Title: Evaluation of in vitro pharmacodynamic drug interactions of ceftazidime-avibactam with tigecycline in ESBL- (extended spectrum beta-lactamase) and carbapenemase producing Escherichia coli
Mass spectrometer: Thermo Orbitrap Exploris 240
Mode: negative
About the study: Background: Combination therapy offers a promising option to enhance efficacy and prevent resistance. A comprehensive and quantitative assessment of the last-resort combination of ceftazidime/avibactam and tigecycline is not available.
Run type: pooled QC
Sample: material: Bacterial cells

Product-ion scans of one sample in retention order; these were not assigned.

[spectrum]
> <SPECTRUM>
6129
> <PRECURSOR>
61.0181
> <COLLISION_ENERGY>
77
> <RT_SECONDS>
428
61.0181  10000

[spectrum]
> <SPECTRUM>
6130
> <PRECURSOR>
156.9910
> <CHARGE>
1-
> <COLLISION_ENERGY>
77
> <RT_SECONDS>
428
59.0139  10000
79.9577  388
122.9583  349

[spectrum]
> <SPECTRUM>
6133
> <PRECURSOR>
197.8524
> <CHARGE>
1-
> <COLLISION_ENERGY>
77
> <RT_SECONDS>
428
61.9885  10000
62.1134  373
182.3224  382
197.8529  671

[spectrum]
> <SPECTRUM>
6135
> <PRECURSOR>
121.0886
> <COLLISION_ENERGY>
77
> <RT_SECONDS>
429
53.0765  51
121.0887  10000

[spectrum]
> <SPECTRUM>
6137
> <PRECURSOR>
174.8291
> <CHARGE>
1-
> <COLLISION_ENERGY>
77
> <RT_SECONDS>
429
94.1515  381
140.0251  387
174.8288  10000

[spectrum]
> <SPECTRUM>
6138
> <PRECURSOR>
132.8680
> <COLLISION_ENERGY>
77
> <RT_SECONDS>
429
42.5091  244
50.1768  233
60.3421  229
68.3689  243
132.8681  10000

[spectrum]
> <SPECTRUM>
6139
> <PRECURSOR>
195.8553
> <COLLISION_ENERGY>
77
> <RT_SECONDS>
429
45.9935  472
61.9884  10000
114.0564  2715
193.1441  466

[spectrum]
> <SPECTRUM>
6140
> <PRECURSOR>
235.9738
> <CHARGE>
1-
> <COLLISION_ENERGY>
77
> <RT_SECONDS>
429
59.0139  10000
61.9433  537
85.9342  539
98.9045  569
165.2102  694

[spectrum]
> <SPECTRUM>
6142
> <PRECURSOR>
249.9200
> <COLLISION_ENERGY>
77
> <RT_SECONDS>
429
76.9774  3079
102.1386  2922
114.0564  10000
160.0955  2678
164.7921  2913
213.9424  5713

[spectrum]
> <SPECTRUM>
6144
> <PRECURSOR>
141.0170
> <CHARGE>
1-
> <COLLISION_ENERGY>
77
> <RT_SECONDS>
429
59.0139  10000

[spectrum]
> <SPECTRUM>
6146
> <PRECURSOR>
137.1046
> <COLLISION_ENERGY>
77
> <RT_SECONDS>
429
93.0456  415
99.9260  334
137.1047  10000

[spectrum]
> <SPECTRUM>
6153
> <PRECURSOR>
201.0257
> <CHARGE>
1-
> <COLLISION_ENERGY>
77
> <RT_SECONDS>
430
59.0139  10000
119.0730  933
157.0360  837
201.0257  712

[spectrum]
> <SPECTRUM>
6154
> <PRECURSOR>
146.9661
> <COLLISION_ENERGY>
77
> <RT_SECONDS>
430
45.9936  432
61.9885  10000

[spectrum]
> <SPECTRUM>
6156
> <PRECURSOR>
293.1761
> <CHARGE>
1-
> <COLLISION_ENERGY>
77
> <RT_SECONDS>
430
193.1606  649
220.1476  5981
221.1547  10000
236.1056  6069

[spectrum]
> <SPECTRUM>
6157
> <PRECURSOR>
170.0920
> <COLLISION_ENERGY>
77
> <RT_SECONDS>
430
72.0094  4385
109.0759  2438
153.0654  10000
170.0924  6919

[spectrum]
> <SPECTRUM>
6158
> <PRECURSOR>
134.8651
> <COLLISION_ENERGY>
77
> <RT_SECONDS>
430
99.9258  1236
134.8656  10000

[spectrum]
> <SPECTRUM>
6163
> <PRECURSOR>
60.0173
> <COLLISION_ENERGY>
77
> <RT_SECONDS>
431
60.0173  10000

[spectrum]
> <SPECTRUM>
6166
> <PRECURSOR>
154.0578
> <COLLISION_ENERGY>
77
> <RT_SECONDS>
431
47.9995  10000
126.1651  490
154.0593  536

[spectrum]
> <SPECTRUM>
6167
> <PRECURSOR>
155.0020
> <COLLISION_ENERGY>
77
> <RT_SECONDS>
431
123.2958  10000
141.2400  9634

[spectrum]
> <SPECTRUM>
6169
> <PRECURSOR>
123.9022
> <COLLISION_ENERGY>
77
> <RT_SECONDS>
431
73.9715  643
101.8438  826
117.5359  706
123.9022  10000

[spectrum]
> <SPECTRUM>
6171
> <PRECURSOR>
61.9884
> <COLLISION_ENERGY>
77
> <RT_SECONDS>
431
45.9935  719
61.9885  10000

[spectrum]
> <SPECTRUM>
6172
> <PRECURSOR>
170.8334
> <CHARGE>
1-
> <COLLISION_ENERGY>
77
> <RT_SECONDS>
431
40.1238  105
127.0767  99
170.8335  10000

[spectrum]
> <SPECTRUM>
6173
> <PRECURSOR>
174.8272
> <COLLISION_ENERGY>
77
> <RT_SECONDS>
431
44.9184  264
59.0137  553
113.9351  308
135.1207  357
174.8286  10000

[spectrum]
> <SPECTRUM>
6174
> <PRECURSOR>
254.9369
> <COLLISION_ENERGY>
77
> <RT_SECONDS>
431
91.9870  2615
119.0731  10000
218.9605  5136
254.9386  2810

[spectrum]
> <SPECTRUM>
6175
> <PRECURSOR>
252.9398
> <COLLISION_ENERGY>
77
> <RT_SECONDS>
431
119.0732  10000
120.0900  1983
209.1541  2237
216.9640  5954
252.9419  2439

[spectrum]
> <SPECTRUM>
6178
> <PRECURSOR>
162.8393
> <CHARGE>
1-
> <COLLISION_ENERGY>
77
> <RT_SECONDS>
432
41.7217  1876
61.9884  1654
76.2664  1465
87.7340  1578
118.0850  1591
162.8392  10000

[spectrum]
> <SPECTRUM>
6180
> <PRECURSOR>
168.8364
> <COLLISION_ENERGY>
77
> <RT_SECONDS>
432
48.0326  114
56.7864  102
168.8365  10000

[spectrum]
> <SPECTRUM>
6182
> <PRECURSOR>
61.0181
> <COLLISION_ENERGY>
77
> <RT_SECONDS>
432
61.0181  10000

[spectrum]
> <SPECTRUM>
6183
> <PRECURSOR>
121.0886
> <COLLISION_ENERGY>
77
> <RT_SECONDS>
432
48.9791  80
109.3446  116
121.0887  10000

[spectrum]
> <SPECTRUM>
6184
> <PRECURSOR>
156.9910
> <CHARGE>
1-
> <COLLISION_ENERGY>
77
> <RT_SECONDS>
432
58.0405  367
59.0139  10000
67.5763  327
74.9387  340
81.5365  366

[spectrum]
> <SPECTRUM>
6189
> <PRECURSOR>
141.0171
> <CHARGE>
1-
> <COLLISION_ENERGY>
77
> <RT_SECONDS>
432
59.0139  10000

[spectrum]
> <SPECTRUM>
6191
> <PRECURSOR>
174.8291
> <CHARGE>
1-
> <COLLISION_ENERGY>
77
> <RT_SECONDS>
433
63.2216  254
90.0893  241
138.8273  226
144.3248  261
174.8287  10000

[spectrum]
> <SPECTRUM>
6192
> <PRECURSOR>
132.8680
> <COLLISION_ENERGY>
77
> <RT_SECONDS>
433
57.6091  222
132.8681  10000

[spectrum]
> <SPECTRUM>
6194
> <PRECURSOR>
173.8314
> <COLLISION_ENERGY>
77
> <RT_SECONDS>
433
42.1308  1790
91.2146  1885
173.8312  10000

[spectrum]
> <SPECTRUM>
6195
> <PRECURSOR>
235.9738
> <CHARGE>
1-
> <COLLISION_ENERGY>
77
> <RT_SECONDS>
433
55.9013  482
59.0139  10000
105.9197  638
176.9604  753

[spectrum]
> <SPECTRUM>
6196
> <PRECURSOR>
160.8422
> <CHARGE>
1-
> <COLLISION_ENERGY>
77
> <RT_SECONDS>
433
60.3651  762
96.6294  718
98.0645  756
157.6060  685
160.8425  10000

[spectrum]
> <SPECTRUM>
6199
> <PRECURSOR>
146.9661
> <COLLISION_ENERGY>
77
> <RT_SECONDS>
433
45.9937  320
61.9885  10000

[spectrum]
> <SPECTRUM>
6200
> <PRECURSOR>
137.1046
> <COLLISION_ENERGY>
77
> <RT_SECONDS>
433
63.8867  242
99.9259  777
137.1048  10000

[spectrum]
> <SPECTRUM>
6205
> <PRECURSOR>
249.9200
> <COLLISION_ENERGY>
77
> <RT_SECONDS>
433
114.0561  10000
144.0179  4482
207.1537  3889
211.9677  6616
213.8844  4084
213.9428  4956

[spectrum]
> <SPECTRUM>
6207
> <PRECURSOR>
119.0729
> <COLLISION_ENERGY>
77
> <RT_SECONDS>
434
72.0641  138
76.9701  129
89.0350  58
119.0730  10000
